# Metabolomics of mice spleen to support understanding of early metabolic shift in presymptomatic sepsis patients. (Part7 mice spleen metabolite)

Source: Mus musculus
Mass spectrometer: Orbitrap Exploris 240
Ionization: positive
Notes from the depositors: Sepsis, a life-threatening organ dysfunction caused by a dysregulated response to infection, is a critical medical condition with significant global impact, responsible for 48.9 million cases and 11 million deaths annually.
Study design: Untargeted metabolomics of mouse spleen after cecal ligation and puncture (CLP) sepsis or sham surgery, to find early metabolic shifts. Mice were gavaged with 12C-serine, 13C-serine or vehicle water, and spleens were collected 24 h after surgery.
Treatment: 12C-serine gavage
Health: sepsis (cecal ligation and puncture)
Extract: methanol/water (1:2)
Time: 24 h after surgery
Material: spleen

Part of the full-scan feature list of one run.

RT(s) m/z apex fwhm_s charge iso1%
540 185.117 2.3e6 4 1 12
544 297.204 2.9e6 3 1 16
544 366.285 1.1e7 5 1 21
544 257.211 4.3e6 5 1 17
544 191.086 1.9e6 3 1 18
545 371.240 7.1e7 5 1 20
545 87.080 2.8e7 18 - -
545 349.258 1.5e7 4 1 19
545 387.214 4.3e6 5 1 17
545 380.301 2.0e6 5 - -
546 331.248 3.9e7 5 1 20
549 87.080 2.5e7 3 - -
551 440.268 2.6e6 4 1 23
552 336.311 2.2e6 4 1 22
552 443.205 2.0e6 4 1 23
553 87.080 2.7e7 4 - -
556 297.204 4.5e7 4 1 17
556 87.080 2.8e7 6 - -
556 257.211 2.4e7 4 1 16
556 275.222 1.9e7 3 1 16
556 399.235 3.8e6 5 1 20
556 571.418 3.0e6 3 1 27
556 313.178 2.6e6 5 1 15
556 183.174 2.2e6 3 1 10
557 460.294 3.4e6 3 1 25
557 380.337 3.2e6 3 1 20
557 101.096 5.8e6 37 - -
558 251.201 4.1e6 4 1 17
561 424.363 4.1e6 4 1 26
561 504.320 3.6e6 3 1 23
565 101.096 5.5e6 7 - -
565 427.267 2.7e6 7 1 23
565 422.311 1.9e6 5 1 25
566 359.316 4.9e6 11 1 24
566 468.390 4.3e6 4 1 25
567 381.298 8.3e6 11 1 22
567 87.080 2.7e7 11 - -
570 512.416 2.6e6 4 1 30
571 587.367 1.9e6 8 2 66
572 101.096 5.5e6 4 - -
572 565.353 2.2e6 8 2 65
573 247.227 2.6e6 4 1 16
573 403.233 2.3e6 4 1 21
574 521.327 2.4e6 9 2 60
574 543.340 2.4e6 9 2 62
574 132.958 2.2e6 282 - -
574 87.080 2.7e7 4 - -
575 499.314 2.2e6 9 2 62
575 396.332 1.9e6 4 1 24
577 87.080 2.8e7 6 - -
577 325.199 1.9e6 5 1 18
580 427.267 2.8e6 5 1 23
581 287.222 1.9e7 7 1 17
581 245.175 5.9e6 4 1 14
581 309.204 2.0e6 7 - -
582 101.096 5.6e6 22 - -
584 87.080 2.8e7 9 - -
584 199.169 2.1e7 4 1 13
584 111.117 1.0e7 4 1 8
584 304.248 7.7e6 4 1 17
584 69.070 1.9e6 10 1 7
588 87.080 2.5e7 3 - -
601 87.080 2.5e7 3 - -
601 544.340 6.2e6 5 1 32
602 101.096 5.4e6 13 - -
602 402.358 1.9e6 5 1 27
603 520.340 4.3e6 5 1 28
609 87.080 2.7e7 9 - -
614 101.096 5.4e6 22 - -
615 87.080 2.8e7 4 - -
615 73.065 6.6e6 5 - -
617 251.047 6.6e6 4 1 14
620 73.065 6.5e6 13 - -
624 87.080 2.5e7 5 - -
628 87.080 2.7e7 3 - -
634 73.065 6.2e6 11 - -
635 87.080 2.5e7 4 - -
638 73.065 6.3e6 5 - -
645 73.065 6.3e6 6 - -
651 101.096 5.4e6 25 - -
653 87.080 2.7e7 7 - -
653 73.065 6.4e6 11 - -
663 87.080 2.7e7 11 - -
667 391.284 3.1e6 12 - -
671 87.080 2.7e7 12 - -
672 275.258 2.2e6 5 1 19
672 682.290 2.3e6 112 1 28
680 73.065 6.2e6 8 - -
686 73.065 6.4e6 5 - -
686 87.080 2.7e7 7 - -
686 101.096 5.6e6 49 - -
691 87.080 2.7e7 6 - -
696 87.080 2.7e7 2 - -
696 73.065 6.5e6 9 - -
699 87.080 2.7e7 2 - -
707 87.080 2.7e7 7 - -
707 73.065 6.6e6 17 - -
707 101.096 5.3e6 6 - -
708 87.080 2.6e7 3 - -
710 72.081 5.0e6 104 - -
712 101.096 5.4e6 11 - -
715 87.080 2.7e7 9 - -
717 132.958 2.0e6 93 - -
723 101.096 5.2e6 3 - -
724 87.080 2.6e7 3 - -
726 87.080 2.7e7 9 - -
727 87.080 2.7e7 2 - -
727 101.096 5.3e6 11 - -
732 256.263 4.1e6 5 1 19
734 73.065 6.4e6 11 - -
740 101.096 5.3e6 7 - -
743 101.096 5.2e6 5 - -
745 87.080 2.6e7 3 - -
745 73.065 6.5e6 8 - -
756 101.096 5.3e6 15 - -
757 73.065 6.4e6 7 - -
761 101.096 5.2e6 8 - -
763 87.080 2.7e7 5 - -
768 73.065 6.0e6 5 - -
769 101.096 5.1e6 4 - -
771 73.065 6.2e6 7 - -
777 101.096 5.2e6 3 - -
780 87.080 2.6e7 3 - -
781 87.080 2.8e7 3 1 0
781 73.065 6.7e6 11 - -
782 353.266 3.2e7 6 1 21
782 331.284 2.2e7 6 1 21
782 313.274 9.6e6 6 1 21
782 348.311 4.4e6 6 1 22
782 369.240 3.0e6 6 1 22
782 683.543 2.3e6 5 1 44
789 101.096 5.2e6 3 - -
790 73.065 6.2e6 9 - -
795 87.080 2.6e7 6 - -
797 73.065 6.2e6 11 - -
798 101.096 5.1e6 5 - -
801 87.080 2.6e7 4 - -
808 101.096 5.3e6 7 - -
810 87.080 2.7e7 5 - -
810 73.065 6.3e6 9 - -
813 87.080 2.6e7 9 - -
813 101.096 5.4e6 5 - -
814 73.065 6.2e6 16 - -
822 101.096 5.3e6 5 - -
824 87.080 2.6e7 3 - -
830 73.065 6.2e6 7 - -
831 87.080 2.6e7 3 - -
836 87.080 2.5e7 3 - -
847 87.080 2.7e7 16 - -
847 73.065 6.5e6 10 - -
847 101.096 5.4e6 19 - -
851 101.096 5.1e6 4 - -
859 73.065 6.2e6 13 - -
859 101.096 5.4e6 9 - -
870 101.096 5.2e6 3 - -
873 73.065 6.0e6 5 - -
876 101.096 5.3e6 8 - -
879 312.326 3.1e6 15 1 22
880 73.065 6.3e6 5 - -
890 73.065 6.4e6 10 - -
